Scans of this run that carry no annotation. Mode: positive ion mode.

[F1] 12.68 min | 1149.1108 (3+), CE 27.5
|| mz || int ||
|| 309.280 || 100 ||
|| 499.578 || 20 ||
|| 1715.593 || 22 ||
|| 1810.564 || 21 ||
|| 2017.591 || 24 ||
|| 2201.423 || 22 ||

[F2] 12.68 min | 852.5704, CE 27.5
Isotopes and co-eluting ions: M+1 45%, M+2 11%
|| mz || int ||
|| 86.097 || 30 ||
|| 89.060 || 4 ||
|| 91.953 || 12 ||
|| 99.861 || 3 ||
|| 131.905 || 3 ||
|| 146.982 || 100 ||
|| 184.073 || 16 ||
|| 195.064 || 3 ||
|| 214.001 || 3 ||
|| 309.280 || 5 ||
|| 442.202 || 4 ||
|| 553.880 || 3 ||
|| 579.537 || 23 ||
|| 597.819 || 4 ||
|| 601.517 || 48 ||
|| 725.513 || 32 ||
|| 784.584 || 23 ||
|| 797.771 || 3 ||

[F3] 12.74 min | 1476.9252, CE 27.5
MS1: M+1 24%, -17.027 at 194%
|| mz || int ||
|| 126.055 || 25 ||
|| 126.956 || 12 ||
|| 138.055 || 26 ||
|| 144.066 || 14 ||
|| 146.982 || 12 ||
|| 186.077 || 44 ||
|| 204.087 || 100 ||
|| 205.091 || 24 ||
|| 264.269 || 38 ||
|| 265.272 || 24 ||
|| 1184.539 || 14 ||
|| 1351.477 || 15 ||

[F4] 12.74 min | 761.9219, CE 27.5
|| mz || int ||
|| 86.097 || 3 ||
|| 184.074 || 100 ||
|| 185.078 || 10 ||
|| 186.079 || 3 ||

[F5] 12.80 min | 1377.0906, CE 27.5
|| mz || int ||
|| 146.982 || 100 ||
|| 395.460 || 8 ||
|| 579.538 || 33 ||
|| 601.519 || 62 ||
|| 725.505 || 44 ||
|| 784.585 || 46 ||

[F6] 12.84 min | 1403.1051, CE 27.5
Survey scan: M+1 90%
|| mz || int ||
|| 146.982 || 100 ||
|| 324.010 || 2 ||
|| 363.025 || 3 ||
|| 448.515 || 3 ||
|| 493.194 || 2 ||
|| 579.537 || 23 ||
|| 601.518 || 36 ||
|| 605.553 || 16 ||
|| 627.534 || 47 ||
|| 725.511 || 22 ||
|| 751.523 || 22 ||
|| 769.861 || 3 ||
|| 784.584 || 20 ||
|| 810.600 || 19 ||
|| 1122.890 || 2 ||
|| 1304.687 || 3 ||

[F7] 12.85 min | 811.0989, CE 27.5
|| mz || int ||
|| 57.070 || 2 ||
|| 81.070 || 2 ||
|| 83.086 || 3 ||
|| 86.097 || 28 ||
|| 91.953 || 4 ||
|| 95.086 || 4 ||
|| 97.102 || 2 ||
|| 109.102 || 2 ||
|| 146.982 || 100 ||
|| 184.074 || 33 ||
|| 265.253 || 2 ||
|| 605.553 || 18 ||
|| 606.550 || 3 ||
|| 627.534 || 31 ||
|| 628.538 || 5 ||
|| 751.529 || 9 ||

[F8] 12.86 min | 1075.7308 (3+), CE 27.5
|| mz || int ||
|| 243.705 || 4 ||
|| 254.104 || 5 ||
|| 261.570 || 4 ||
|| 309.280 || 100 ||
|| 310.283 || 17 ||
|| 369.108 || 6 ||
|| 518.292 || 6 ||
|| 1423.975 || 8 ||
|| 2320.115 || 9 ||
|| 3163.206 || 8 ||

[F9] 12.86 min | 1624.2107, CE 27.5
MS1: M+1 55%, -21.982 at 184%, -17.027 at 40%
|| mz || int ||
|| 124.999 || 15 ||
|| 146.982 || 100 ||
|| 184.074 || 80 ||
|| 201.298 || 14 ||
|| 208.315 || 15 ||
|| 323.311 || 19 ||
|| 461.987 || 20 ||
|| 627.537 || 88 ||
|| 650.587 || 24 ||
|| 651.595 || 43 ||
|| 652.596 || 36 ||
|| 653.556 || 42 ||
|| 751.520 || 44 ||
|| 774.581 || 48 ||
|| 775.582 || 52 ||
|| 777.558 || 28 ||
|| 810.608 || 27 ||
|| 836.617 || 44 ||

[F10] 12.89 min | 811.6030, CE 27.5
|| mz || int ||
|| 86.097 || 7 ||
|| 146.982 || 11 ||
|| 184.074 || 100 ||
|| 606.557 || 2 ||
|| 628.537 || 4 ||

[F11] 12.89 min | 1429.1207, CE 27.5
|| mz || int ||
|| 146.982 || 97 ||
|| 188.009 || 2 ||
|| 467.252 || 5 ||
|| 605.552 || 39 ||
|| 627.534 || 100 ||
|| 751.527 || 54 ||
|| 810.602 || 43 ||

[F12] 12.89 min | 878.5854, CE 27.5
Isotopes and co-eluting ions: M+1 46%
|| mz || int ||
|| 71.073 || 2 ||
|| 86.097 || 34 ||
|| 89.060 || 2 ||
|| 91.951 || 3 ||
|| 146.982 || 100 ||
|| 309.279 || 2 ||
|| 467.254 || 3 ||
|| 605.553 || 27 ||
|| 627.535 || 66 ||
|| 751.528 || 35 ||
|| 810.601 || 26 ||

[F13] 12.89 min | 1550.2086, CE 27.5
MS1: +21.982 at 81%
|| mz || int ||
|| 125.000 || 3 ||
|| 146.982 || 2 ||
|| 184.074 || 100 ||
|| 762.604 || 3 ||

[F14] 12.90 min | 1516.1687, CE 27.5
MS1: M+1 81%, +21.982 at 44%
|| mz || int ||
|| 110.612 || 3 ||
|| 125.000 || 4 ||
|| 127.340 || 3 ||
|| 146.982 || 6 ||
|| 183.934 || 3 ||
|| 184.074 || 100 ||
|| 221.454 || 3 ||
|| 227.533 || 3 ||
|| 315.916 || 3 ||
|| 357.589 || 2 ||
|| 468.002 || 3 ||
|| 521.001 || 3 ||
|| 628.541 || 3 ||

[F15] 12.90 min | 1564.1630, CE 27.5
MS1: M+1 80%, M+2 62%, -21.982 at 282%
|| mz || int ||
|| 146.973 || 10 ||
|| 146.982 || 67 ||
|| 160.333 || 9 ||
|| 184.074 || 49 ||
|| 252.958 || 11 ||
|| 287.415 || 16 ||
|| 302.111 || 12 ||
|| 303.898 || 11 ||
|| 317.663 || 15 ||
|| 321.841 || 12 ||
|| 321.998 || 14 ||
|| 566.826 || 15 ||
|| 605.552 || 26 ||
|| 616.145 || 14 ||
|| 627.535 || 100 ||
|| 652.605 || 17 ||
|| 751.522 || 82 ||
|| 810.603 || 74 ||

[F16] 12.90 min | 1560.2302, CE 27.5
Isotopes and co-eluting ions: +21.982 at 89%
|| mz || int ||
|| 146.981 || 9 ||
|| 184.074 || 100 ||
|| 208.897 || 3 ||
|| 249.402 || 4 ||
|| 461.255 || 3 ||
|| 627.532 || 7 ||
|| 628.538 || 4 ||
|| 751.532 || 5 ||
|| 810.607 || 10 ||
|| 844.980 || 4 ||
|| 1529.456 || 4 ||

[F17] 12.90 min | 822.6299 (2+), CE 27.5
|| mz || int ||
|| 125.000 || 3 ||
|| 133.086 || 3 ||
|| 146.982 || 12 ||
|| 184.074 || 100 ||
|| 309.280 || 17 ||
|| 617.557 || 6 ||
|| 639.534 || 23 ||
|| 763.531 || 10 ||

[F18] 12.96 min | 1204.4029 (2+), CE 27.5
|| mz || int ||
|| 198.089 || 4 ||
|| 467.257 || 5 ||
|| 605.551 || 31 ||
|| 605.641 || 2 ||
|| 606.553 || 8 ||
|| 627.428 || 2 ||
|| 627.534 || 100 ||
|| 628.539 || 28 ||
|| 650.582 || 2 ||
|| 751.528 || 72 ||
|| 751.665 || 3 ||
|| 752.531 || 25 ||
|| 810.601 || 97 ||
|| 811.604 || 37 ||
|| 812.611 || 3 ||
|| 1535.288 || 2 ||
|| 1857.187 || 2 ||
|| 2275.058 || 2 ||

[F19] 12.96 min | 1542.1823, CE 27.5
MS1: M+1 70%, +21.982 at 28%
|| mz || int ||
|| 125.000 || 3 ||
|| 133.390 || 2 ||
|| 146.982 || 2 ||
|| 172.864 || 2 ||
|| 184.074 || 100 ||
|| 337.809 || 2 ||
|| 788.614 || 4 ||
|| 810.595 || 2 ||
|| 832.175 || 2 ||
|| 870.468 || 2 ||
|| 1380.410 || 3 ||

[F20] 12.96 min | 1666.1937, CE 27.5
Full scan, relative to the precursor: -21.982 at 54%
|| mz || int ||
|| 146.982 || 73 ||
|| 149.057 || 7 ||
|| 198.089 || 11 ||
|| 219.614 || 6 ||
|| 232.581 || 6 ||
|| 248.686 || 7 ||
|| 355.838 || 6 ||
|| 418.679 || 7 ||
|| 605.553 || 36 ||
|| 606.560 || 14 ||
|| 627.534 || 100 ||
|| 628.536 || 53 ||
|| 650.591 || 23 ||
|| 751.530 || 74 ||
|| 752.536 || 40 ||
|| 774.576 || 11 ||
|| 810.601 || 79 ||
|| 811.603 || 55 ||

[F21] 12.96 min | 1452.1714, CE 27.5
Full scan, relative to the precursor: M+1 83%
|| mz || int ||
|| 116.009 || 4 ||
|| 143.135 || 5 ||
|| 146.982 || 12 ||
|| 502.036 || 4 ||
|| 531.031 || 5 ||
|| 650.587 || 100 ||
|| 735.032 || 5 ||
|| 774.577 || 58 ||
|| 833.646 || 18 ||

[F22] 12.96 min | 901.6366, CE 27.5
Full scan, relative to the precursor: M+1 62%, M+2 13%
|| mz || int ||
|| 86.064 || 2 ||
|| 86.097 || 20 ||
|| 89.060 || 3 ||
|| 91.953 || 8 ||
|| 146.982 || 13 ||
|| 203.121 || 2 ||
|| 208.169 || 2 ||
|| 233.872 || 2 ||
|| 309.280 || 2 ||
|| 650.587 || 100 ||
|| 706.018 || 2 ||
|| 774.581 || 49 ||
|| 783.647 || 2 ||
|| 833.650 || 13 ||
|| 850.315 || 2 ||

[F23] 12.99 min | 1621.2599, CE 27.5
|| mz || int ||
|| 146.982 || 22 ||
|| 198.091 || 3 ||
|| 605.553 || 10 ||
|| 627.534 || 32 ||
|| 627.630 || 2 ||
|| 650.587 || 100 ||
|| 751.527 || 16 ||
|| 774.580 || 57 ||
|| 776.591 || 2 ||
|| 810.600 || 18 ||
|| 833.653 || 22 ||

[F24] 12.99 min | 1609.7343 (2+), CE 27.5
|| mz || int ||
|| 605.555 || 20 ||
|| 627.536 || 58 ||
|| 628.536 || 16 ||
|| 650.587 || 57 ||
|| 651.592 || 20 ||
|| 751.527 || 58 ||
|| 752.536 || 13 ||
|| 774.584 || 55 ||
|| 775.581 || 17 ||
|| 810.599 || 100 ||
|| 811.611 || 21 ||
|| 833.653 || 35 ||
|| 834.665 || 7 ||
|| 1317.953 || 9 ||
|| 1492.711 || 8 ||
|| 2141.604 || 10 ||
|| 2599.649 || 9 ||
|| 2917.594 || 9 ||

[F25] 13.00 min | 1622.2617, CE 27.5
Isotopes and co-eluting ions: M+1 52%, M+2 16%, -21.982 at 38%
|| mz || int ||
|| 146.982 || 37 ||
|| 184.074 || 28 ||
|| 198.089 || 8 ||
|| 605.553 || 10 ||
|| 606.559 || 7 ||
|| 627.534 || 29 ||
|| 628.536 || 16 ||
|| 650.587 || 100 ||
|| 651.591 || 70 ||
|| 751.532 || 19 ||
|| 752.527 || 9 ||
|| 774.580 || 55 ||
|| 775.584 || 39 ||
|| 810.600 || 23 ||
|| 811.601 || 9 ||
|| 833.655 || 16 ||
|| 834.660 || 17 ||
|| 1027.811 || 3 ||

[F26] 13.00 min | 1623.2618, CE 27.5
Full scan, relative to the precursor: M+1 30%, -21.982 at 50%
|| mz || int ||
|| 146.982 || 43 ||
|| 184.074 || 52 ||
|| 198.089 || 9 ||
|| 627.534 || 35 ||
|| 628.535 || 21 ||
|| 629.543 || 8 ||
|| 650.586 || 80 ||
|| 651.590 || 100 ||
|| 652.596 || 22 ||
|| 751.530 || 12 ||
|| 752.526 || 18 ||
|| 774.579 || 38 ||
|| 775.582 || 54 ||
|| 776.578 || 22 ||
|| 810.605 || 17 ||
|| 811.611 || 15 ||
|| 833.651 || 11 ||
|| 834.657 || 22 ||

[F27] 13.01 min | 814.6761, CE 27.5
|| mz || int ||
|| 86.097 || 4 ||
|| 184.074 || 100 ||
|| 185.078 || 8 ||
|| 186.078 || 5 ||

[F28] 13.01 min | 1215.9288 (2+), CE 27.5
|| mz || int ||
|| 198.090 || 5 ||
|| 245.967 || 2 ||
|| 605.553 || 22 ||
|| 606.553 || 5 ||
|| 627.534 || 71 ||
|| 628.536 || 22 ||
|| 650.587 || 100 ||
|| 651.589 || 35 ||
|| 682.775 || 3 ||
|| 751.526 || 57 ||
|| 752.529 || 16 ||
|| 774.580 || 81 ||
|| 775.587 || 22 ||
|| 810.602 || 77 ||
|| 811.605 || 29 ||
|| 833.654 || 32 ||
|| 834.660 || 16 ||
|| 1705.911 || 3 ||

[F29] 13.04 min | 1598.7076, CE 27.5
|| mz || int ||
|| 146.982 || 60 ||
|| 184.074 || 12 ||
|| 198.090 || 7 ||
|| 467.255 || 7 ||
|| 605.552 || 36 ||
|| 606.557 || 3 ||
|| 627.534 || 100 ||
|| 628.537 || 9 ||
|| 751.526 || 58 ||
|| 752.533 || 3 ||
|| 810.601 || 60 ||
|| 811.604 || 5 ||

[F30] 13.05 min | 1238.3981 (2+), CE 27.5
|| mz || int ||
|| 210.913 || 5 ||
|| 226.868 || 5 ||
|| 256.069 || 5 ||
|| 264.271 || 6 ||
|| 461.453 || 6 ||
|| 583.162 || 6 ||
|| 605.555 || 25 ||
|| 627.534 || 82 ||
|| 628.542 || 22 ||
|| 650.587 || 16 ||
|| 751.526 || 66 ||
|| 752.541 || 13 ||
|| 769.565 || 7 ||
|| 774.582 || 9 ||
|| 810.601 || 100 ||
|| 811.608 || 41 ||
|| 822.641 || 7 ||
|| 1465.567 || 8 ||

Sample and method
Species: Mus musculus
MS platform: Thermo Q Exactive Orbitrap
Sample: material: blood plasma; medium: control diet; treatment: vehicle; diet: ctrl; sample source: Plasma; chromatography: Reversed phase; Thermo Acclaim C30 (150 x 2.1mm,3um)
Study: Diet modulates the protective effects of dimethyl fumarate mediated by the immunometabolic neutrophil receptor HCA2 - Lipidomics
